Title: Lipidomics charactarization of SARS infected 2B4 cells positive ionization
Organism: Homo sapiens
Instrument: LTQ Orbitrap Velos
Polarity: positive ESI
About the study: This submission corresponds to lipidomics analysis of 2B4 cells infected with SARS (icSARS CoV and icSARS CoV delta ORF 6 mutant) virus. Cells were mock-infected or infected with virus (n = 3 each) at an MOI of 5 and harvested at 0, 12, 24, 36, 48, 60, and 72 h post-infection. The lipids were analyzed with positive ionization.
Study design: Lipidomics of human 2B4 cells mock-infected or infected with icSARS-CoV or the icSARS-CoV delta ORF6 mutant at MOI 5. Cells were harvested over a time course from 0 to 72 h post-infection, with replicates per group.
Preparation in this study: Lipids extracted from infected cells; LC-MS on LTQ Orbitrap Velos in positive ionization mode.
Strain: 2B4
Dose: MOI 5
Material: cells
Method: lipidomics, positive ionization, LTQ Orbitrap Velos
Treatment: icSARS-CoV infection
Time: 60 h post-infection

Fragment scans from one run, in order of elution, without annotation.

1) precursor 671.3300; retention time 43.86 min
277.247 30
295.236 470
296.248 178
297.225 200
339.986 64
340.991 56
341.952 143
652.880 36
654.230 999

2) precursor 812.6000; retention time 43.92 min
184.020 999
184.997 162
186.025 41
627.567 202
752.626 26

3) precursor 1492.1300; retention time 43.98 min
706.668 196
732.619 999
746.620 120
758.680 68
760.631 911
761.612 70
774.654 140
786.713 179
943.676 93
1433.146 82

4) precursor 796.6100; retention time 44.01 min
184.028 999
185.007 124
186.010 31
654.599 21
655.604 201
737.536 30
779.294 40

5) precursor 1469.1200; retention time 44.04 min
707.556 107
708.659 158
734.578 999
735.569 857
748.675 125
749.561 105
761.600 144
762.590 79
918.646 62
1410.131 61

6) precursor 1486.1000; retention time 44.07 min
692.543 456
706.576 467
718.666 999
719.766 252
720.550 408
737.701 508
744.698 388
768.654 705
780.510 258
794.618 391

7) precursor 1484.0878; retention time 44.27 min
692.718 366
718.756 363
734.671 427
735.805 962
736.663 616
748.387 996
749.790 999
750.618 972
780.700 478
794.776 440

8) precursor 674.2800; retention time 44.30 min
296.320 36
297.316 21
298.307 25
311.217 226
364.238 999
656.500 209
657.427 66

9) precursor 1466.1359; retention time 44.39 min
705.702 77
706.646 999
720.627 120
732.612 235
734.610 154
760.627 876
761.636 99
774.655 144
943.712 129
1407.113 71

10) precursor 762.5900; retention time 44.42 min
184.026 999
185.010 308
186.021 117
378.260 108
385.253 34

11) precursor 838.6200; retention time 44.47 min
184.030 999
185.016 196
186.012 49
653.578 223

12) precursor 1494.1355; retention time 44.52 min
732.650 68
733.625 114
734.586 873
748.685 118
760.604 999
761.655 92
774.604 183
917.642 51
943.632 46
1435.117 59

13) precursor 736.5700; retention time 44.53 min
184.045 999
185.033 308
186.036 119
378.265 32

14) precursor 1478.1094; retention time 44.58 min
692.671 85
718.589 999
732.621 125
734.615 55
744.583 80
760.615 679
761.607 70
774.606 149
786.646 66
943.640 74

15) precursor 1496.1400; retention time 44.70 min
734.609 504
735.614 834
736.609 428
749.620 105
760.658 478
761.642 999
762.632 485
775.728 145
776.679 105
1437.175 135

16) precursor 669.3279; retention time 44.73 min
277.249 74
295.233 846
339.974 250
652.205 999

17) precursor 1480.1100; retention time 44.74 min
718.614 491
719.644 750
720.640 999
732.654 430
734.615 345
746.763 302
748.592 240
760.648 713
761.638 442
762.598 371

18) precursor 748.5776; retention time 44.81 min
184.004 999
364.230 539
385.251 210
390.223 25
607.515 47
730.533 96

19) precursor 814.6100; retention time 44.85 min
184.027 999
185.037 231
186.031 77
629.571 134
673.557 424
674.548 25
691.616 28
755.538 100
771.531 488
772.515 28

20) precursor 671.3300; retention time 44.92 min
277.239 53
279.235 34
295.282 501
296.255 211
297.263 186
340.006 76
341.078 61
342.071 139
653.355 95
654.316 999

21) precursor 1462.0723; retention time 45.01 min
703.615 515
718.596 85
719.562 105
733.688 92
744.625 156
745.535 119
758.666 78
760.595 839
774.729 137
943.728 999

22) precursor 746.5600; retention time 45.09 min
184.061 125
603.618 89
604.621 126
605.579 999
606.337 42

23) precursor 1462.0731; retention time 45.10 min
577.548 845
603.656 817
706.744 273
718.721 557
732.655 640
744.710 999
758.795 384
770.684 571
884.716 222
885.644 256

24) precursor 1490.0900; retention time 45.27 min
704.652 364
730.588 848
732.603 568
744.655 216
758.692 607
760.612 999
774.681 201
786.594 506
969.606 179
970.652 178

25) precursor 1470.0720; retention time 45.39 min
708.707 102
722.796 120
734.667 629
735.645 999
736.752 606
749.688 179
762.723 160
763.614 106
918.785 103
1411.227 82

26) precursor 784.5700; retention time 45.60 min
184.008 999
184.936 79
600.559 23
601.536 24
643.580 28
724.538 143
725.536 167

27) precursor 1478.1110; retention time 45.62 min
692.675 153
718.613 999
732.707 138
734.630 104
744.612 110
760.596 743
774.652 165
786.657 117
943.720 94
1419.173 92

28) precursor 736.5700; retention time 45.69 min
184.004 999
185.005 324
186.014 148
378.244 43
693.575 24
718.608 30

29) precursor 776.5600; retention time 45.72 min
184.017 240
184.988 75
364.234 95
387.260 336
390.260 999
413.353 42
416.302 41
418.314 142
635.552 82
758.571 159

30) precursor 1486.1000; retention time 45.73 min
627.652 362
692.623 675
718.646 999
719.678 427
744.739 315
767.357 266
768.730 953
770.618 333
782.671 261
794.597 669

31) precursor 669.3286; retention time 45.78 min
277.247 99
295.244 861
339.991 275
613.464 70
652.228 999

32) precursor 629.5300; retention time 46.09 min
203.160 35
204.150 31
269.200 40
270.216 59
271.219 28
341.309 658
342.299 999
343.291 509
344.263 24
345.269 40

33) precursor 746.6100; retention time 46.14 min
184.011 999
185.008 132
186.023 37
505.349 23
603.559 24
604.616 33
605.563 250
703.500 38

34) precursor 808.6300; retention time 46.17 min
184.005 999
184.845 38
625.533 114
653.564 50
749.531 578
750.518 33

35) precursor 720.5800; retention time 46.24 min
184.013 999
185.002 141
186.005 51
280.271 35
479.348 22
480.353 21
577.533 21
578.567 36
579.555 252

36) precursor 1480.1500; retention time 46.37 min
718.633 542
719.612 795
720.630 670
734.630 225
735.605 186
746.646 186
760.642 704
761.622 999
762.625 605
774.640 184

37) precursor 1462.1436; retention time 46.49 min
718.600 953
732.596 125
744.613 999
745.487 29
758.685 137
901.697 52
927.627 86
1403.186 62

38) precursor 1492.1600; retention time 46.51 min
718.594 840
732.565 267
744.599 314
745.605 112
746.616 176
747.605 120
748.593 303
760.599 172
774.584 999
788.630 148

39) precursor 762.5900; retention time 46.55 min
184.037 999
185.001 275
186.017 118
378.252 33
577.517 21

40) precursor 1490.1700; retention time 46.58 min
744.637 892
745.640 932
746.650 999
758.647 144
759.633 130
760.638 173
771.672 80
772.657 89
928.698 79
1431.273 108

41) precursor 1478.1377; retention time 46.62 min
718.622 839
732.631 134
734.605 190
744.633 218
758.630 44
760.610 999
774.634 147
901.678 51
943.707 83
1419.144 76

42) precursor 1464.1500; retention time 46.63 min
718.613 745
719.625 756
720.622 518
732.606 103
733.631 154
744.622 551
745.628 829
746.660 999
759.652 118
760.661 158

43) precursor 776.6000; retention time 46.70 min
184.043 999
185.031 267
186.036 113
385.255 68
387.274 90
390.274 231
392.310 186
591.584 30
635.567 29
758.578 73

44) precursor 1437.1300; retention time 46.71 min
692.582 26
693.591 22
718.595 999
719.601 926
732.616 123
733.615 139
901.628 59
902.657 74
1378.139 48

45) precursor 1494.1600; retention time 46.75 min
718.574 418
719.673 999
720.611 627
734.671 775
746.657 515
748.653 632
760.586 791
774.703 815
775.715 943
776.671 601

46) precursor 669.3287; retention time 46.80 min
277.273 74
295.254 778
339.993 252
613.451 204
650.782 21
652.240 999

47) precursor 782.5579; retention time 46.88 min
184.013 236
599.538 56
627.561 999
628.361 35
641.572 76
723.509 333

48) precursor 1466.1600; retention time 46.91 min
718.605 558
719.604 578
720.614 645
721.619 214
734.618 147
745.656 163
746.640 807
747.643 999
748.657 825
760.638 171

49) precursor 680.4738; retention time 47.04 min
184.042 77
324.388 72
331.398 57
535.590 160
557.535 85
568.423 69
623.513 194
624.499 999
662.529 150
663.442 400

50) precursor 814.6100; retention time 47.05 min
183.992 999
184.964 228
185.988 63
629.567 240
673.512 30
755.575 61

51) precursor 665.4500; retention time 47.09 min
439.199 35
440.202 146
441.205 109
495.262 132
496.265 796
497.268 999
551.321 25
552.328 254
553.331 637
609.391 142

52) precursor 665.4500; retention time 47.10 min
552.378 60
553.380 130
608.488 245
609.400 999
610.046 57

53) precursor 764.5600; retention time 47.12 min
91.054 35
95.085 49
124.999 39
184.072 999
185.076 220
186.076 240
187.080 52
280.297 86
378.274 49
387.286 135

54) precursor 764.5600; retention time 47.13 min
184.011 183
184.993 61
185.991 55
378.262 999
387.262 434
392.247 29
404.270 78
406.309 62
623.537 184
746.584 162

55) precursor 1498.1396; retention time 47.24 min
722.738 312
747.529 324
748.721 756
749.686 772
750.641 999
751.667 342
762.774 274
776.666 341
780.737 415
978.679 465

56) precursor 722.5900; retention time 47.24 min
184.072 999
185.076 273
186.076 115

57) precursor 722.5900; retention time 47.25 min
184.051 999
185.028 317
186.040 132
364.260 76
607.478 20
663.492 313

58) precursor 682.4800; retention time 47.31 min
264.247 764
345.269 63
490.515 70
502.594 999
520.637 282
536.607 353
558.459 279
626.211 71
664.479 120
665.545 240

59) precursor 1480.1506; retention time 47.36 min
719.593 169
720.607 999
734.659 488
746.630 760
748.704 135
760.612 822
761.610 233
762.673 120
774.606 169
1421.142 134

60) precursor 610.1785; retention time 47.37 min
149.044 241
221.083 379
239.093 181
281.049 180
285.008 639
299.060 273
355.068 999
400.983 150
497.269 223
498.272 123

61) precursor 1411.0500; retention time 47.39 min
692.077 388
692.693 452
693.586 400
719.629 999
720.674 648
721.710 440
732.093 298
733.769 180
746.518 187
1079.741 190

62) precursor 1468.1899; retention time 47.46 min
720.609 543
721.612 867
722.603 505
735.626 140
746.609 552
747.646 999
748.616 603
761.662 150
762.634 106
1409.163 128

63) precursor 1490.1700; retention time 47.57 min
720.714 75
744.620 650
746.611 999
758.632 94
760.642 107
770.685 78
772.682 147
927.705 76
929.751 64
1431.143 67

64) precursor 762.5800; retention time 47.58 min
184.036 999
185.036 285
186.022 112
378.253 21

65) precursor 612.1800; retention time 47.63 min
221.058 44
281.048 43
283.043 38
355.073 572
356.073 353
357.057 999
373.083 57
555.349 42
579.160 88
595.095 58

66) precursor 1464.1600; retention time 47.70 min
718.599 548
720.616 445
732.672 110
744.610 311
746.640 999
758.704 66
760.636 114
901.605 49
929.666 61
1405.222 74

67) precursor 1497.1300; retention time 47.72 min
721.667 216
722.671 292
746.694 202
747.686 565
748.661 999
749.723 784
750.697 561
761.669 163
762.709 218
763.676 169

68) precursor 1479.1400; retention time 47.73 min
718.618 699
719.599 696
720.604 223
732.567 676
733.635 673
746.640 875
747.627 999
760.610 812
761.602 890
1420.204 216

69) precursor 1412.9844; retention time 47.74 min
691.597 156
692.547 646
693.666 908
706.652 148
707.912 133
720.609 999
721.804 988
734.666 72
904.640 256
1354.070 145

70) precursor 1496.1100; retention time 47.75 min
721.699 201
746.661 297
747.675 824
748.645 999
749.706 779
750.712 221
761.681 181
762.674 156
775.716 218
1437.279 172

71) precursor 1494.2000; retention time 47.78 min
720.632 103
721.611 90
746.654 567
747.645 999
748.633 538
760.651 110
761.656 161
762.660 75
773.656 92
774.659 83

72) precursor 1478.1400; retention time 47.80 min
718.615 713
720.622 274
732.574 652
734.608 162
744.626 163
746.652 999
758.652 199
760.621 883
772.650 119
1419.202 126

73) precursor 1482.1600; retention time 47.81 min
720.652 594
721.641 999
722.620 466
734.752 189
735.628 290
747.652 320
748.640 226
760.615 359
761.623 667
762.626 395

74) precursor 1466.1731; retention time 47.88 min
719.675 31
720.636 866
721.680 34
734.634 128
746.644 999
747.642 57
760.660 163
903.683 73
929.703 65
1407.154 66

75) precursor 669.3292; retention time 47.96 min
277.251 83
295.249 814
339.973 270
557.385 34
612.519 40
613.445 298
650.647 35
652.220 999

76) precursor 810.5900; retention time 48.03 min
184.019 999
184.951 53
625.574 103
627.574 22
669.594 24
750.546 74
751.563 115

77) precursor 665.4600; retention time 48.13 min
552.377 57
553.356 128
608.486 230
609.395 999
610.046 56

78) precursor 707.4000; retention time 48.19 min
184.043 537
185.025 86
321.996 301
333.339 242
351.332 999
566.577 38
690.319 727

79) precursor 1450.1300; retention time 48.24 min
703.676 264
704.578 863
718.667 796
732.609 844
744.600 396
746.715 999
747.666 502
760.686 379
929.783 304
930.667 441

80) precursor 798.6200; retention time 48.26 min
184.011 999
184.978 187
186.003 42
414.257 25
657.563 82
675.571 39
739.522 28
755.530 374

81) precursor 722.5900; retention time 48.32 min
184.031 999
185.016 326
186.025 126
364.249 35
663.487 93

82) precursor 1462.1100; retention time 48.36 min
716.697 332
718.647 999
720.665 150
732.648 211
742.672 183
744.674 828
746.721 489
758.742 104
772.664 102
901.811 119

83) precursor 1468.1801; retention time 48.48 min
720.624 613
721.619 839
722.602 495
734.612 135
735.622 149
746.620 542
747.638 999
748.620 551
761.727 181
1409.171 118

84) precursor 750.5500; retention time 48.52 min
184.020 218
359.254 104
361.245 145
364.248 999
387.283 473
390.275 595
392.296 390
609.550 146
707.550 327
732.556 301

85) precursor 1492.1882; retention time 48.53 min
720.602 89
732.629 29
745.676 29
746.641 999
747.658 59
748.679 25
760.632 186
772.651 110
929.661 67
1433.239 38

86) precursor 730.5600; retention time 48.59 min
184.041 138
339.275 137
340.285 220
341.273 133
390.286 612
391.277 999
392.266 659
589.580 209
712.598 279

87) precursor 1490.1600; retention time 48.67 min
718.613 76
720.641 379
744.618 712
746.656 999
758.669 140
760.680 134
770.638 285
772.668 175
927.775 65
1431.221 67

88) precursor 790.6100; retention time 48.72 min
184.042 999
185.014 218
186.021 73
406.338 51
605.578 185
635.590 23
649.570 127
731.543 25
747.553 37

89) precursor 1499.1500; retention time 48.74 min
703.721 222
733.931 276
738.643 108
766.684 300
767.654 137
793.754 126
796.617 999
810.760 134
979.053 135
979.759 491

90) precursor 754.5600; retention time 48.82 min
361.265 142
362.270 259
363.258 165
365.257 36
392.303 633
393.294 999
394.281 540
613.578 333
695.527 32
736.595 306

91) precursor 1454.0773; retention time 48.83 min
707.515 85
720.587 999
721.585 175
722.673 106
733.716 105
734.579 830
747.749 93
748.733 177
917.733 70
1395.176 86

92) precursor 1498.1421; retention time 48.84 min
721.787 505
723.840 559
735.663 627
738.795 523
762.701 505
764.714 776
796.718 999
1018.893 686
1216.173 618
1352.887 523

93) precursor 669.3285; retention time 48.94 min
95.085 207
97.100 88
109.101 118
123.116 140
137.130 57
251.941 48
340.001 290
501.309 269
557.370 999
613.432 230

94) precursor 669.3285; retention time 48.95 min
277.224 87
295.251 875
339.994 298
557.462 89
613.472 999
650.850 50
652.223 983

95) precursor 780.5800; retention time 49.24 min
387.303 230
388.289 409
389.296 278
392.296 682
393.291 999
394.290 516
419.306 65
639.579 243
761.692 53
762.614 315

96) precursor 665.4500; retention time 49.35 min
552.414 53
553.394 127
608.481 218
609.436 999
610.077 44

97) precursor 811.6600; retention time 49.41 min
184.019 999
184.975 39
627.568 131
628.555 115
751.558 808
752.540 681
753.331 39
793.678 186

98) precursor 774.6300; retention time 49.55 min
184.016 999
184.982 174
186.019 47
390.242 24
414.264 42
633.566 88
651.566 40
731.522 479

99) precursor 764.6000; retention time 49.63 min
184.013 999
185.003 273
186.011 114
378.254 25
623.545 31

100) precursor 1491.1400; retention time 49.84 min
703.666 477
744.651 383
745.642 328
746.665 561
747.602 585
759.627 332
772.698 283
773.749 256
788.635 850
971.735 999

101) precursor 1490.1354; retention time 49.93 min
718.692 244
720.661 118
732.655 238
744.588 519
746.649 999
758.638 246
760.633 110
770.656 78
772.681 222
1431.225 78

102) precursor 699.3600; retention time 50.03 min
305.344 92
306.292 40
307.352 75
323.295 512
324.334 213
325.347 246
340.080 68
341.128 36
342.051 107
682.224 999

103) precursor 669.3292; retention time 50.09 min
277.215 109
295.213 999
339.340 126
339.970 279
387.319 62
612.400 126
613.422 429
650.703 102
651.680 500
652.315 890

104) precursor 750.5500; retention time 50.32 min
183.994 102
359.215 102
361.232 155
364.222 999
387.250 459
390.254 595
392.261 380
609.538 194
707.502 258
732.533 323

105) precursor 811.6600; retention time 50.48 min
184.042 999
184.996 48
626.591 24
627.584 57
628.588 76
656.633 37
751.567 347
752.575 453
793.730 187

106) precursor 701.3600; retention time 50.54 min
184.022 139
323.326 194
324.324 316
325.322 473
341.986 112
363.305 95
364.285 155
365.260 130
645.503 271
684.271 999

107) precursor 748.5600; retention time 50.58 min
184.001 784
184.998 174
185.999 59
364.226 105
385.230 39
605.567 88
606.582 128
607.584 999
730.610 26

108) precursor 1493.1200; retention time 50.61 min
605.567 153
732.642 317
733.571 368
746.596 999
747.647 699
760.585 510
761.715 531
773.764 140
788.737 166
1434.141 130

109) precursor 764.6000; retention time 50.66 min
184.038 999
185.026 301
186.041 141
378.266 64
387.247 31
584.620 40
623.539 119
746.562 20

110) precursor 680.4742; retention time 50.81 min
184.101 101
311.313 186
323.300 64
369.398 89
370.389 57
539.654 59
623.441 114
624.513 999
662.498 519
663.471 314

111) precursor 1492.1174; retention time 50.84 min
605.656 449
720.629 73
732.630 431
746.611 999
747.616 112
748.706 76
760.668 663
772.688 74
774.706 131
1433.282 90

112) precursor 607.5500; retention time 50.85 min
247.229 36
265.234 177
266.234 183
267.225 100
268.247 66
322.272 37
495.299 82
532.546 40
551.338 999
552.015 44

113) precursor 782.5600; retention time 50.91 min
184.016 748
419.307 36
599.524 145
613.561 58
627.573 122
639.682 29
640.625 47
641.609 487
723.525 999
764.598 37

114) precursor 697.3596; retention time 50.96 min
305.262 178
323.290 999
339.994 226
680.237 939

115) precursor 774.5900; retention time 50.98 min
184.017 999
184.978 91
186.046 30
385.217 31
390.251 113
605.563 43
631.642 27
632.596 43
633.575 359
731.486 81

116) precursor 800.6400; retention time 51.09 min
184.002 999
185.008 166
186.018 35
659.599 74
757.523 168
782.709 50

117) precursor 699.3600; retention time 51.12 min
305.379 105
323.387 559
324.319 290
325.319 317
340.019 53
340.994 102
342.072 106
537.563 21
682.284 999
682.963 29

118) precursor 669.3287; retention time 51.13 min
277.278 76
295.272 999
340.001 309
529.358 48
595.467 55
612.545 78
613.490 444
650.698 86
651.744 555
652.381 906
